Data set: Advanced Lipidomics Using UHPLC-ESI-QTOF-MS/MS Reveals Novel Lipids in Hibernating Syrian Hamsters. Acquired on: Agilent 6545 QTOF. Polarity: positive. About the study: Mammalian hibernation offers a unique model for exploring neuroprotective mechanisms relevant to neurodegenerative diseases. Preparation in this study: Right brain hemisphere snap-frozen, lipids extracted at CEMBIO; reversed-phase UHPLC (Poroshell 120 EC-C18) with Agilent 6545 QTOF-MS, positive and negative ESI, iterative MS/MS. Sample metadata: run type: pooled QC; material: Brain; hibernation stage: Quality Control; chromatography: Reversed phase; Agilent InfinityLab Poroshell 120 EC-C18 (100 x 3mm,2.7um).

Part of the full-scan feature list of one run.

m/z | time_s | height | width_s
285.229 | 540 | 3.5e3 | 102
126.111 | 540 | 1.7e3 | 104
744.491 | 540 | 1.2e3 | 14
762.482 | 540 | 1.1e3 | 10
789.545 | 540 | 8.1e2 | 8
830.638 | 541 | 6.6e3 | 7
742.574 | 541 | 3.6e3 | 10
828.663 | 541 | 3.5e3 | 8
800.626 | 541 | 1.6e3 | 7
639.614 | 541 | 1.6e3 | 13
896.646 | 541 | 1.3e3 | 5
910.632 | 541 | 9.2e2 | 9
804.619 | 541 | 8.6e2 | 11
427.388 | 541 | 8.2e2 | 65
722.509 | 542 | 4.2e3 | 14
774.586 | 542 | 2.0e3 | 8
880.652 | 542 | 1.1e3 | 14
761.039 | 542 | 1.0e3 | 5
821.527 | 542 | 7.9e2 | 7
795.576 | 543 | 3.4e3 | 7
605.549 | 543 | 3.3e3 | 12
811.547 | 543 | 2.0e3 | 7
941.536 | 543 | 1.4e3 | 7
1499.087 | 543 | 1.3e3 | 8
860.589 | 543 | 1.2e3 | 7
873.549 | 543 | 9.8e2 | 9
1126.840 | 543 | 9.3e2 | 4
214.253 | 543 | 7.9e2 | 103
775.565 | 544 | 4.0e3 | 7
1455.124 | 544 | 3.8e3 | 6
861.584 | 544 | 3.3e3 | 8
806.567 | 544 | 2.6e3 | 12
1477.105 | 544 | 1.7e3 | 6
847.563 | 544 | 1.5e3 | 6
917.593 | 544 | 1.3e3 | 8
933.587 | 544 | 1.2e3 | 8
858.524 | 544 | 9.3e2 | 18
1523.182 | 544 | 8.4e2 | 5
706.540 | 544 | 8.3e2 | 8
888.565 | 544 | 7.7e2 | 6
1484.185 | 545 | 8.9e3 | 5
770.567 | 545 | 8.9e3 | 7
104.107 | 545 | 8.1e3 | 9
857.571 | 545 | 1.4e3 | 9
851.560 | 545 | 1.3e3 | 7
1118.886 | 545 | 1.3e3 | 4
826.565 | 545 | 1.0e3 | 5
775.084 | 545 | 9.3e2 | 5
848.684 | 545 | 8.9e2 | 5
885.542 | 545 | 7.6e2 | 21
1458.089 | 546 | 2.9e3 | 8
849.045 | 546 | 1.8e3 | 7
1480.071 | 546 | 8.9e2 | 7
898.625 | 546 | 8.7e2 | 17
819.062 | 546 | 7.9e2 | 4
1120.372 | 547 | 2.7e3 | 7
1542.197 | 547 | 8.8e2 | 8
1193.842 | 547 | 7.6e2 | 4
862.557 | 548 | 4.9e3 | 16
884.538 | 548 | 1.4e3 | 19
776.063 | 548 | 9.5e2 | 8
1487.653 | 548 | 8.4e2 | 5
1215.824 | 548 | 8.1e2 | 4
1164.333 | 548 | 7.8e2 | 9
1121.854 | 549 | 4.6e3 | 8
851.648 | 549 | 3.3e3 | 13
1503.119 | 549 | 2.3e3 | 10
184.073 | 549 | 1.6e3 | 44
1519.143 | 549 | 1.4e3 | 20
1488.638 | 549 | 1.2e3 | 7
936.553 | 549 | 1.2e3 | 15
1194.828 | 549 | 9.2e2 | 9
1197.326 | 549 | 8.3e2 | 11
1481.139 | 550 | 3.4e3 | 10
808.652 | 550 | 2.9e3 | 13
1490.617 | 550 | 2.1e3 | 8
816.514 | 550 | 1.3e3 | 17
1196.318 | 550 | 9.6e2 | 10
1500.593 | 550 | 9.5e2 | 7
1140.830 | 550 | 8.3e2 | 8
1123.337 | 551 | 6.2e3 | 8
745.561 | 551 | 3.5e3 | 5
778.047 | 551 | 7.8e2 | 9
1217.308 | 551 | 7.6e2 | 7
796.538 | 552 | 2.8e3 | 13
1142.313 | 552 | 2.0e3 | 9
1509.593 | 552 | 1.5e3 | 8
854.535 | 552 | 1.4e3 | 15
1528.575 | 552 | 9.2e2 | 7
1131.321 | 552 | 9.1e2 | 9
843.533 | 552 | 8.7e2 | 30
1506.592 | 552 | 8.2e2 | 6
1528.069 | 553 | 7.3e3 | 10
600.325 | 553 | 2.6e3 | 34
809.654 | 553 | 1.8e3 | 13
920.558 | 553 | 1.3e3 | 19
1517.582 | 553 | 1.1e3 | 7
1161.293 | 553 | 9.3e2 | 7
1236.289 | 553 | 7.6e2 | 8
1545.164 | 554 | 6.9e3 | 10
